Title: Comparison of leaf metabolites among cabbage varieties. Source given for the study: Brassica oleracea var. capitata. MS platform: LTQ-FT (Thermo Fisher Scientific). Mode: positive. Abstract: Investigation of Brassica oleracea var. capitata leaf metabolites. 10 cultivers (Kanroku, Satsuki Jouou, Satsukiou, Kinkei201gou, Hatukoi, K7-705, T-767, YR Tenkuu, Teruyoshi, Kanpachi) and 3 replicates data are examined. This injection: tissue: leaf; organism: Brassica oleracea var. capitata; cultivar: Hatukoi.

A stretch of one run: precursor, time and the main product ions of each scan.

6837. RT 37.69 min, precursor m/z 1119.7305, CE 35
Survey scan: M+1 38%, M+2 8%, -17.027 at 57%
Ion m/z,int
371.288,19
558.371,29
611.353,12
667.592,29
691.542,100
763.434,28
837.479,71
892.284,17
962.837,43
963.524,7
979.750,86
994.988,41
1005.568,77
1008.872,26
1053.509,67
1061.391,41
1101.886,55

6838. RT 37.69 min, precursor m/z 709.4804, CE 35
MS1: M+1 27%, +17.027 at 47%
Ion m/z,int
579.477,3
596.883,15
597.536,100
691.396,3

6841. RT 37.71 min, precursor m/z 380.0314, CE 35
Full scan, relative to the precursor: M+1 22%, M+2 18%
Ion m/z,int
311.956,100

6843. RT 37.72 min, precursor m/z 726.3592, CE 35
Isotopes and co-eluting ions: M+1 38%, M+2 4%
Ion m/z,int
278.997,11
317.291,17
331.358,12
334.139,30
364.820,9
402.326,9
412.259,7
431.257,12
435.128,10
463.843,39
471.256,6
474.154,8
493.023,14
503.448,9
514.281,6
599.409,8
601.399,10
608.521,14
609.232,8
613.420,100
614.442,58
627.559,75
628.499,31
646.145,9
656.434,8
680.698,12
685.435,31
707.936,33

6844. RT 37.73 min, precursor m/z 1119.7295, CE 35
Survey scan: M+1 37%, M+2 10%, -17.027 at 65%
Ion m/z,int
553.157,20
596.372,100
681.514,8
764.484,33
877.501,21
923.452,34
925.738,25
949.675,76
986.889,27
1083.921,25

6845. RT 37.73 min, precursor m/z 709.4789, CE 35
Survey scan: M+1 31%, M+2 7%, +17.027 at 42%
Ion m/z,int
597.462,100

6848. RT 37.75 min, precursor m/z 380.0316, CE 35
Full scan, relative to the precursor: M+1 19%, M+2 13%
Ion m/z,int
311.955,100

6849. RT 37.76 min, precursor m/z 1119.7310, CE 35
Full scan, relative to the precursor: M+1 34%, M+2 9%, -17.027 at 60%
Ion m/z,int
453.411,27
682.141,19
706.493,42
759.094,13
792.441,24
794.591,28
806.995,15
810.625,79
828.635,100
877.748,20
878.414,84
936.709,34
1075.329,23

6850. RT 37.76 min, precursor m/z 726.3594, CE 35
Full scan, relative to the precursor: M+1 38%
Ion m/z,int
333.246,28
334.411,39
445.242,8
446.199,22
464.832,9
475.526,19
511.414,8
549.369,10
569.422,18
581.044,6
595.379,6
596.410,45
599.872,22
608.341,12
609.539,8
612.165,12
613.211,68
614.170,35
627.435,100
628.403,42
638.437,32
645.709,14
667.088,13
672.913,14
681.882,58
691.415,15
708.134,12
708.903,25

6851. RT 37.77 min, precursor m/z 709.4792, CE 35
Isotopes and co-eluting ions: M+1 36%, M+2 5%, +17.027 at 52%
Ion m/z,int
597.486,100
691.243,4

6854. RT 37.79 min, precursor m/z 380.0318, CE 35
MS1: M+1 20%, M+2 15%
Ion m/z,int
311.941,100

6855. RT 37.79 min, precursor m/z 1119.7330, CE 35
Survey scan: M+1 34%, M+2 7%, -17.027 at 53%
Ion m/z,int
421.702,13
547.120,39
595.250,19
617.379,27
652.524,59
733.492,100
828.144,87
962.784,34
1055.213,15

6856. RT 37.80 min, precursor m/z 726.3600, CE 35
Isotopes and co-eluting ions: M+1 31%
Ion m/z,int
265.032,7
315.172,15
317.041,10
330.319,9
331.138,13
334.320,12
353.378,5
366.308,7
407.274,6
444.867,23
458.300,6
482.149,15
521.455,8
526.529,7
596.641,11
597.462,5
599.662,5
609.369,10
613.326,100
614.519,10
619.357,6
627.336,67
628.492,18
630.897,8
649.434,7
657.516,6
707.552,44
708.456,13

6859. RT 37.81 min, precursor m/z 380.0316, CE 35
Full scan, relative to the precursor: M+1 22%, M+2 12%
Ion m/z,int
311.950,100

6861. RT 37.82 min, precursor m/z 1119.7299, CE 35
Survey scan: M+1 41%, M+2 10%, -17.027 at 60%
Ion m/z,int
681.414,70
722.493,18
724.418,14
796.373,31
812.541,73
910.636,74
1005.381,50
1061.628,18
1089.442,100
1091.665,89
1101.988,32

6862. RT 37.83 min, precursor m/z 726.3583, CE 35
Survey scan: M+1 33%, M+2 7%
Ion m/z,int
246.955,11
284.171,11
334.243,39
371.258,13
411.255,8
444.491,9
455.109,10
464.495,14
471.473,16
514.142,7
539.875,10
541.273,21
551.897,11
553.165,8
591.653,18
595.481,22
596.464,16
597.452,7
609.447,24
613.484,86
614.736,100
627.493,89
629.573,9
654.783,23
667.647,15
685.449,24
690.341,9
708.072,8

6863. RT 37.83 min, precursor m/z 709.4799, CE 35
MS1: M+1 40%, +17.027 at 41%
Ion m/z,int
597.457,100

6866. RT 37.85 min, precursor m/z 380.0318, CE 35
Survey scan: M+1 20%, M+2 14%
Ion m/z,int
311.888,100

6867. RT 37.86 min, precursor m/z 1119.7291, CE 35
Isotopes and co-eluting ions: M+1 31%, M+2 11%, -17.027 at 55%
Ion m/z,int
602.724,59
833.702,43
839.440,35
918.550,56
939.593,85
946.589,18
956.986,65
989.363,100
1021.697,13
1091.402,80
1092.611,33

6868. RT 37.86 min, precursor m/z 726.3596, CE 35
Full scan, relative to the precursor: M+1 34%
Ion m/z,int
261.017,8
285.102,14
317.238,10
334.019,13
387.254,12
403.255,22
440.307,13
455.868,11
470.363,12
475.444,8
523.458,9
545.984,10
553.711,8
558.619,10
578.587,8
595.139,24
596.354,63
609.294,26
613.449,100
614.233,8
627.569,50
628.553,47
630.418,11
633.812,14
653.413,9
707.161,66
708.023,35
710.881,13

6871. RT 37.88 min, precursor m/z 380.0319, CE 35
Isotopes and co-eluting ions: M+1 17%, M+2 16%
Ion m/z,int
311.967,100

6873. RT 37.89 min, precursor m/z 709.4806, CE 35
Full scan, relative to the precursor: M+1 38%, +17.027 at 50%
Ion m/z,int
596.976,33
597.633,100

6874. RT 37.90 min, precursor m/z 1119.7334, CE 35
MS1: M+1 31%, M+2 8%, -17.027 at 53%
Ion m/z,int
663.357,19
714.405,11
764.530,12
957.288,22
1061.462,21
1087.535,100
1091.715,73
1101.757,16

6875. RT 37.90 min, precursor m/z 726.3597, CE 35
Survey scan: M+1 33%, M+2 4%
Ion m/z,int
254.920,14
315.135,10
370.134,8
371.279,26
446.528,14
454.092,9
469.230,14
483.352,17
484.230,9
486.345,20
499.223,10
513.504,10
537.512,38
546.269,12
596.355,18
609.459,69
612.412,29
613.418,100
614.591,33
625.034,12
627.510,67
628.415,19
644.291,11
679.387,16
684.893,10
707.252,48
708.286,36
709.491,29

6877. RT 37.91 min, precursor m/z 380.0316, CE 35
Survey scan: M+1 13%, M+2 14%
Ion m/z,int
311.992,100

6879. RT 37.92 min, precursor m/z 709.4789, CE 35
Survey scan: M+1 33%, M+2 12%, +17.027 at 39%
Ion m/z,int
596.982,18
597.595,100

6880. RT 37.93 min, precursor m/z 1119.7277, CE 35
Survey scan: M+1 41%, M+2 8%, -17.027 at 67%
Ion m/z,int
745.274,11
748.512,45
777.705,18
779.341,90
799.704,14
828.313,27
877.119,46
878.476,43
910.060,100
943.804,23
957.441,56
991.065,10
1061.584,48
1086.917,72
1091.384,29
1092.738,32

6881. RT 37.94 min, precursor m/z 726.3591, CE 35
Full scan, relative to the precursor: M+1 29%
Ion m/z,int
275.226,10
318.170,12
331.066,14
333.388,5
339.418,26
372.132,8
399.676,18
443.261,23
445.922,16
455.036,7
469.830,12
488.282,12
586.792,42
596.204,43
597.543,17
609.571,52
613.508,25
614.401,34
627.517,100
628.525,58
632.396,15
646.351,13
655.413,7
685.380,26
689.855,7
691.507,24
702.989,11
708.324,31

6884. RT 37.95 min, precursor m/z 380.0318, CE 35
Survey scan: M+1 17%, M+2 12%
Ion m/z,int
311.946,100

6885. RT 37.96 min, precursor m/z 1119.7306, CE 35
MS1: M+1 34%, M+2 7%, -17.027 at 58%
Ion m/z,int
486.375,51
557.188,100
610.669,17
679.741,47
764.383,83
789.586,82
887.497,83
935.476,77
972.225,43
986.547,47
1008.695,20
1061.208,64
1075.918,75
1083.397,45

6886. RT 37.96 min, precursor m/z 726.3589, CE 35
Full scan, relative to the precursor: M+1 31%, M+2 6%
Ion m/z,int
209.149,10
283.147,7
313.247,4
333.289,9
362.118,10
371.320,13
469.203,13
470.875,4
472.264,24
481.378,10
519.348,10
540.148,14
554.271,13
563.462,24
569.316,10
596.581,58
597.208,14
607.665,7
613.368,83
614.367,33
627.379,100
628.022,5
645.778,6
675.558,13
689.390,10
707.602,40
708.342,18
710.527,7

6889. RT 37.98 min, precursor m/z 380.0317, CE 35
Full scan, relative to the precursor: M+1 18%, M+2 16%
Ion m/z,int
311.922,100

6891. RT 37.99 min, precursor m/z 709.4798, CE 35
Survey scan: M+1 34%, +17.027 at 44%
Ion m/z,int
596.774,14
597.474,100

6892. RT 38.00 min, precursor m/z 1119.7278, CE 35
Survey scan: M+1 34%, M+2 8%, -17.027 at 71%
Ion m/z,int
517.476,65
683.507,20
735.989,16
745.210,12
782.879,30
893.521,75
940.415,30
1087.111,50
1091.708,16
1092.801,100
1099.654,36
1102.616,56

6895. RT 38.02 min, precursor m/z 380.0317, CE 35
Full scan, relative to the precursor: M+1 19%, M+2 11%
Ion m/z,int
311.991,100

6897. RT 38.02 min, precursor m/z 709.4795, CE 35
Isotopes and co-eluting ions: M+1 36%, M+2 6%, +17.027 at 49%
Ion m/z,int
597.435,100
691.538,4

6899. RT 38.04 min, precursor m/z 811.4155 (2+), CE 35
Ion m/z,int
666.151,12
679.835,19
680.492,35
722.668,11
723.494,4
728.006,6
736.621,100
737.440,19
788.186,13
788.860,3
793.153,6
794.076,5
994.481,4
1065.523,6
1066.514,5
1164.492,12
1165.522,13
1166.641,4
1221.597,5
1222.632,6

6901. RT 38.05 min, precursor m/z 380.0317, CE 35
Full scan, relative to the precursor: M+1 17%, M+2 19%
Ion m/z,int
311.886,100

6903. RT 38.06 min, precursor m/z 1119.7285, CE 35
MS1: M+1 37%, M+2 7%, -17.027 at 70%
Ion m/z,int
453.299,27
584.363,100
654.463,30
863.766,42
1045.432,58
1089.948,40
1091.661,42
1102.033,49

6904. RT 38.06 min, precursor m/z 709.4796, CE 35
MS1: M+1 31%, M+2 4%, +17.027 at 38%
Ion m/z,int
596.982,32
597.657,100
611.325,5
691.399,5

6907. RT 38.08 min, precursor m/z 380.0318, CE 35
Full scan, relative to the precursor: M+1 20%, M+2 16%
Ion m/z,int
311.927,100

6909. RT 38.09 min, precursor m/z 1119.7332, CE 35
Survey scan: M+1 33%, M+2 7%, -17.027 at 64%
Ion m/z,int
496.303,57
520.105,31
558.395,28
720.537,45
738.748,26
761.762,37
894.899,35
980.403,65
994.379,15
1008.990,36
1055.555,100
1091.703,46
1101.639,51

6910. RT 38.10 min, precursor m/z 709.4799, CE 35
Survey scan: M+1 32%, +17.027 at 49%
Ion m/z,int
597.399,100

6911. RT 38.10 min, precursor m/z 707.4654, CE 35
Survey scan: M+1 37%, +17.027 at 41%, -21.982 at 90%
Ion m/z,int
595.438,100
613.537,6

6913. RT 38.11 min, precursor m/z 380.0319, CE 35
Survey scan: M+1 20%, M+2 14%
Ion m/z,int
311.925,100

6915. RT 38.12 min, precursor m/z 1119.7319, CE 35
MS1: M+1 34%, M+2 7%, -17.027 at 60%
Ion m/z,int
394.308,100
619.520,56
668.485,22
683.321,35
705.504,41
795.320,47
810.791,16
939.752,52
1076.794,28

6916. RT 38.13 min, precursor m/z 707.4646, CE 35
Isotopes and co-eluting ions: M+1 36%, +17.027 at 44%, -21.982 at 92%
Ion m/z,int
595.475,100
613.490,5
689.196,4

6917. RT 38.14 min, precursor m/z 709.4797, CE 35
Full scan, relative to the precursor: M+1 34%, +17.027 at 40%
Ion m/z,int
597.427,100
691.375,5

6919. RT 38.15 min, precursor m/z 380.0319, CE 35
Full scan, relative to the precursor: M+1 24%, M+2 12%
Ion m/z,int
311.940,100

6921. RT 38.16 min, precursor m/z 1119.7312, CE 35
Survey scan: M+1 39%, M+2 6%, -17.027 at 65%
Ion m/z,int
556.753,17
609.649,20
621.529,8
635.438,10
665.561,7
722.628,21
781.775,29
810.466,100
859.469,14
910.857,36
920.560,21
946.763,34
1037.501,44
1092.450,16
1101.750,6

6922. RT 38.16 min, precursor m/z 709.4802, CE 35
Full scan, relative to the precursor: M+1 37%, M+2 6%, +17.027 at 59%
Ion m/z,int
596.860,13
597.567,100
691.240,5
